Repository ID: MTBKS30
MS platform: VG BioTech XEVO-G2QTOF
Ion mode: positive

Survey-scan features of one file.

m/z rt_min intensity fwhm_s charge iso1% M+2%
206.886 0.82 1.1e3 2 - - -
122.924 0.83 2.2e3 3 - - -
124.921 0.83 1.9e2 3 - - -
383.079 0.94 1.4e2 5 - - -
382.078 0.95 1.4e2 4 - - -
68.997 1.23 6.1e1 3 - - -
130.120 1.25 8.9e1 3 - - -
132.136 1.28 1.5e2 4 - - -
162.023 1.39 1.2e2 4 - - -
179.049 1.41 2.0e2 3 - - -
129.016 1.54 7.0e1 7 - - -
119.049 1.76 4.6e1 3 - - -
142.120 1.96 1.1e2 3 - - -
151.075 2.06 9.7e1 2 - - -
135.045 2.13 7.9e1 6 - - -
117.031 2.16 9.5e1 5 - - -
163.037 2.19 2.5e2 6 - - -
145.025 2.19 1.8e2 5 - - -
120.080 2.28 1.5e3 2 - - -
103.054 2.29 9.1e1 3 - - -
121.084 2.30 1.9e2 4 - - -
98.024 2.41 4.9e1 2 - - -
220.120 2.42 1.6e2 3 - - -
160.039 2.54 2.6e2 3 - - -
206.047 2.54 1.5e2 2 - - -
132.047 2.55 6.5e1 2 - - -
188.036 2.56 9.4e1 3 - - -
499.123 2.66 4.2e2 3 - - -
709.186 2.66 2.8e2 3 1 35 -
163.039 2.67 1.7e3 4 1 17 -
517.133 2.67 1.7e2 4 - - -
355.101 2.68 5.7e2 4 1 26 -
710.206 2.68 1.5e2 2 - - -
297.078 2.73 4.2e1 2 - - -
157.049 2.74 1.0e2 4 - - -
175.060 2.77 1.6e2 4 - - -
326.064 2.77 5.2e1 4 - - -
499.110 2.78 1.4e2 4 - - -
447.115 2.78 1.2e2 4 - - -
146.059 2.81 5.6e2 3 - - -
188.068 2.82 4.1e2 3 - - -
163.037 2.85 1.1e3 4 - - -
337.091 2.85 2.4e2 4 - - -
355.094 2.85 1.5e2 4 - - -
499.119 2.86 3.6e2 5 - - -
709.199 2.87 8.2e2 6 - - -
325.074 2.87 2.3e2 4 - - -
710.187 2.87 1.3e2 5 - - -
297.078 2.87 1.1e2 5 - - -
175.059 2.87 8.9e1 5 - - -
274.064 2.87 5.9e1 4 - - -
447.114 2.90 8.0e2 5 - - -
692.173 2.92 7.4e1 5 - - -
465.104 2.94 5.5e2 2 - - -
627.161 2.94 2.7e2 2 - - -
629.161 2.96 3.7e1 2 - - -
163.039 3.07 7.1e3 5 1 14 -
145.028 3.07 2.8e3 5 1 10 -
107.049 3.07 3.0e2 5 - - -
77.040 3.07 5.9e1 10 - - -
117.033 3.09 1.6e3 5 1 12 -
89.038 3.09 1.5e3 5 1 6 -
79.053 3.09 1.9e2 3 - - -
136.039 3.09 5.6e1 3 - - -
135.044 3.09 1.9e3 6 1 9 -
77.036 3.09 9.6e1 4 - - -
165.041 3.11 1.3e2 3 - - -
147.044 3.14 1.1e2 5 - - -
163.036 3.21 2.0e2 6 - - -
117.033 3.39 5.1e2 4 - - -
135.044 3.40 6.5e2 3 - - -
89.039 3.40 4.0e2 4 - - -
107.047 3.40 1.2e2 4 - - -
146.036 3.40 5.7e1 4 - - -
163.039 3.41 2.8e3 4 - - -
145.028 3.41 9.2e2 4 - - -
140.106 3.46 1.5e3 3 1 7 -
112.075 3.46 6.0e2 3 - - -
240.160 3.47 2.9e3 3 - - -
96.081 3.48 3.1e2 3 - - -
83.049 3.48 7.3e1 3 - - -
141.104 3.49 3.4e1 3 - - -
235.181 3.53 1.4e3 4 - - -
86.097 3.54 9.8e2 3 - - -
236.181 3.57 1.5e2 4 - - -
86.094 3.59 2.0e2 1 - - -
853.279 3.65 4.6e1 5 - - -
932.233 3.65 8.7e2 1 - - -
934.246 3.65 2.0e2 6 - - -
179.048 3.66 5.2e1 1 - - -
852.271 3.66 1.2e2 1 - - -
932.243 3.66 1.0e3 4 1 46 -
804.215 3.66 1.2e2 4 1 59 -
934.210 3.67 1.4e2 4 - - -
933.234 3.67 4.2e2 4 - - -
803.207 3.67 2.0e2 3 - - -
804.197 3.67 1.1e2 1 - - -
852.264 3.68 7.2e1 3 - - -
852.291 3.68 4.6e1 3 - - -
933.279 3.69 1.7e2 4 - - -
541.150 3.72 4.4e1 3 - - -
916.250 3.74 8.8e2 2 - - -
787.222 3.74 1.5e2 1 - - -
917.250 3.75 3.1e2 2 - - -
689.220 3.75 5.2e1 2 - - -
224.164 3.80 2.4e3 4 - - -
124.111 3.81 7.4e2 3 1 16 -
585.193 3.87 2.7e1 2 - - -
584.197 3.87 7.3e1 1 - - -
649.216 3.88 9.4e2 3 1 50 -
147.080 3.88 6.7e1 3 - - -
145.067 3.88 4.9e1 2 - - -
584.208 3.88 4.0e1 3 - - -
633.188 3.88 2.0e1 2 - - -
630.201 3.89 1.3e3 3 1 32 13
492.181 3.89 5.6e1 3 - - -
648.212 3.89 2.6e3 3 - - -
509.181 3.89 4.7e2 3 1 43 14
631.232 3.89 9.4e1 2 - - -
491.165 3.90 1.4e2 2 - - -
171.082 3.90 1.1e2 2 - - -
613.187 3.91 2.2e1 3 - - -
122.028 3.91 8.2e1 2 - - -
287.054 4.01 9.8e2 3 1 19 -
582.159 4.03 1.1e2 2 - - -
201.054 4.06 6.7e1 2 - - -
303.049 4.08 3.3e3 2 - - -
137.026 4.09 1.1e2 5 - - -
287.054 4.13 1.9e4 4 1 20 -
153.018 4.13 3.5e2 5 - - -
449.107 4.14 4.8e3 4 1 27 -
450.120 4.17 2.4e2 1 1 48 -
491.148 4.42 5.4e1 3 - - -
492.170 4.42 4.9e1 3 - - -
509.180 4.43 3.9e2 3 - - -
648.211 4.44 2.5e3 3 - - -
650.214 4.44 3.2e2 2 - - -
630.199 4.44 1.8e2 2 - - -
122.025 4.44 1.7e2 3 - - -
509.190 4.44 1.4e2 3 - - -
651.246 4.44 9.0e1 2 - - -
612.195 4.44 4.2e1 2 - - -
650.239 4.45 1.0e2 3 - - -
650.204 4.45 1.9e2 3 - - -
491.174 4.46 9.6e1 4 - - -
630.193 4.68 4.0e2 1 - - -
510.187 4.68 1.3e2 2 - - -
630.190 4.75 9.4e1 2 - - -
528.202 4.77 1.5e2 4 - - -
491.174 4.80 2.3e2 4 - - -
463.181 4.80 1.8e2 3 - - -
429.158 4.80 1.3e2 3 - - -
648.212 4.80 6.6e3 4 1 47 15
509.182 4.80 1.2e3 3 1 38 -
527.184 4.80 6.8e2 4 1 23 -
122.027 4.81 7.9e2 3 - - -
527.195 4.81 7.2e2 3 - - -
509.187 4.81 5.8e2 4 - - -
509.169 4.81 4.9e2 4 - - -
651.213 4.81 2.5e2 3 - - -
481.187 4.81 2.3e2 4 - - -
541.148 4.81 4.1e1 1 - - -
528.188 4.87 1.2e2 2 - - -
630.202 4.88 4.6e2 3 - - -
171.080 4.88 5.8e1 5 - - -
122.026 4.88 4.3e2 3 1 12 -
631.190 4.88 1.6e2 2 - - -
651.224 4.88 1.3e2 2 - - -
481.205 4.88 6.8e1 1 - - -
648.212 4.89 3.6e3 4 1 34 13
122.029 4.89 4.7e2 2 - - -
509.180 4.89 3.5e2 2 1 29 17
463.168 4.89 1.4e2 1 - - -
213.094 4.89 5.8e1 1 - - -
499.198 4.90 7.8e1 3 - - -
527.193 4.90 3.8e2 2 - - -
509.194 4.91 2.3e2 3 - - -
650.186 4.93 1.3e2 3 - - -
607.148 5.04 5.8e2 4 - - -
527.191 5.04 2.2e2 4 - - -
510.180 5.07 9.7e1 5 - - -
609.154 5.07 6.8e1 4 - - -
149.060 5.12 4.5e1 9 - - -
155.084 5.13 3.8e2 2 - - -
145.098 5.13 9.9e1 8 - - -
492.175 5.15 1.6e2 4 - - -
225.089 5.15 1.3e2 8 - - -
159.081 5.16 1.6e2 7 - - -
135.078 5.16 1.3e2 5 - - -
463.174 5.16 1.1e2 6 - - -
171.074 5.16 1.0e2 7 - - -
197.091 5.16 8.5e1 6 - - -
492.166 5.20 1.2e2 6 - - -
131.087 5.22 7.7e1 7 - - -
159.075 5.22 6.4e1 7 - - -
133.063 5.22 3.5e1 5 - - -
171.083 5.23 2.3e2 3 1 19 -
509.181 5.24 3.1e3 9 1 38 8
147.081 5.24 9.2e1 8 - - -
473.155 5.24 3.0e2 4 1 31 -
179.082 5.25 3.9e1 6 - - -
491.178 5.26 3.2e2 9 - - -
187.073 5.28 5.0e1 5 - - -
494.186 5.30 1.4e2 5 - - -
591.153 5.33 6.0e2 4 1 22 -
529.210 5.45 1.0e2 11 - - -
509.172 5.46 5.7e2 8 1 30 -
491.172 5.48 1.9e2 10 - - -
485.183 5.48 1.3e2 6 - - -
483.190 5.48 4.1e1 6 - - -
527.191 5.49 2.4e3 10 1 41 9
509.182 5.49 7.1e2 8 - - -
485.175 5.49 1.3e2 6 - - -
463.171 5.50 2.6e2 5 - - -
499.203 5.50 1.3e2 4 - - -
486.195 5.50 6.6e1 5 - - -
511.184 5.52 7.0e1 3 - - -
143.086 5.53 3.6e1 8 - - -
527.185 5.61 3.1e2 1 - - -
588.266 5.65 4.2e2 1 - - -
542.254 5.65 3.5e1 2 - - -
589.281 5.66 5.8e1 1 - - -
589.259 5.66 2.5e2 2 - - -
171.085 5.68 3.6e1 4 - - -
509.187 5.73 2.9e2 3 1 43 -
579.187 5.78 4.1e1 2 - - -
453.226 5.79 1.4e2 1 - - -
597.204 5.79 3.3e2 2 - - -
471.237 5.79 3.8e1 1 - - -
484.198 5.83 3.2e2 8 1 24 -
591.173 5.83 7.0e1 6 - - -
610.170 5.86 3.6e2 7 - - -
483.200 5.87 1.8e3 6 1 35 4
609.158 5.89 5.7e2 8 - - -
511.199 5.90 2.2e2 7 - - -
611.159 5.90 6.4e1 7 - - -
494.194 5.91 9.7e1 4 - - -
475.175 5.92 7.9e1 6 - - -
493.187 5.94 1.1e2 4 - - -
611.173 5.95 7.6e1 7 - - -
147.085 6.02 3.7e1 3 - - -
171.078 6.03 4.5e1 2 - - -
509.180 6.04 9.9e2 3 1 33 6
463.168 6.04 1.3e2 2 - - -
491.168 6.04 1.2e3 3 1 34 -
400.361 6.16 3.1e2 2 - - -
511.200 6.23 8.8e1 4 - - -
511.186 6.24 1.2e2 2 - - -
491.177 6.33 9.2e1 3 - - -
512.189 6.33 2.0e1 2 - - -
509.181 6.34 9.8e2 4 1 34 -
185.061 6.35 4.5e1 2 - - -
517.224 6.47 1.4e2 2 - - -
535.234 6.47 8.8e1 2 - - -
553.240 6.47 4.4e1 2 - - -
493.180 6.63 2.1e2 3 - - -
510.190 6.63 3.1e2 3 - - -
225.093 6.63 4.3e1 2 - - -
527.191 6.64 1.7e3 4 1 44 9
509.181 6.64 9.9e2 4 1 31 6
465.157 6.64 2.4e2 3 1 40 -
491.174 6.64 2.1e2 4 - - -
171.081 6.64 1.4e2 2 - - -
512.205 7.70 3.6e2 4 - - -
451.179 7.71 7.7e1 5 - - -
511.197 7.74 1.6e3 4 - - -
493.186 7.74 1.1e3 4 - - -
494.198 7.74 3.2e2 5 - - -
494.174 7.74 7.7e1 4 1 47 -
359.159 7.74 6.2e1 3 - - -
475.178 7.75 1.7e2 5 - - -
513.201 7.75 1.1e2 4 - - -
155.081 7.75 9.7e1 3 - - -
511.162 7.80 4.1e1 2 - - -
95.086 10.91 8.1e1 5 - - -
109.099 10.93 7.5e1 5 - - -
593.279 11.19 1.6e3 2 1 47 -
534.264 11.19 1.0e2 4 - - -
595.306 11.21 8.2e1 2 - - -
108.901 11.29 5.1e1 6 - - -
147.931 11.31 1.8e2 4 - - -
461.232 11.40 1.9e2 5 - - -
607.293 11.41 7.6e3 3 1 45 11
547.269 11.41 1.3e3 3 1 33 -
433.223 11.41 5.6e1 3 - - -
519.283 11.41 3.5e1 2 - - -
487.246 11.42 7.6e1 2 - - -
460.238 11.42 6.5e1 2 - - -
462.233 11.42 5.9e1 2 - - -
606.309 11.42 5.6e1 3 - - -
785.460 11.59 2.0e3 4 1 47 -
147.932 11.72 1.7e2 5 - - -
149.935 11.78 7.7e1 7 - - -
816.487 11.84 1.9e2 3 - - -
147.932 12.03 2.2e2 6 - - -
149.931 12.03 1.8e2 8 - - -
108.906 12.03 5.6e1 7 - - -
97.965 13.46 2.9e1 3 - - -
97.967 13.59 3.4e1 7 - - -
97.969 13.77 5.6e1 8 - - -
97.969 14.27 5.1e1 3 - - -
97.967 14.60 2.7e1 6 - - -
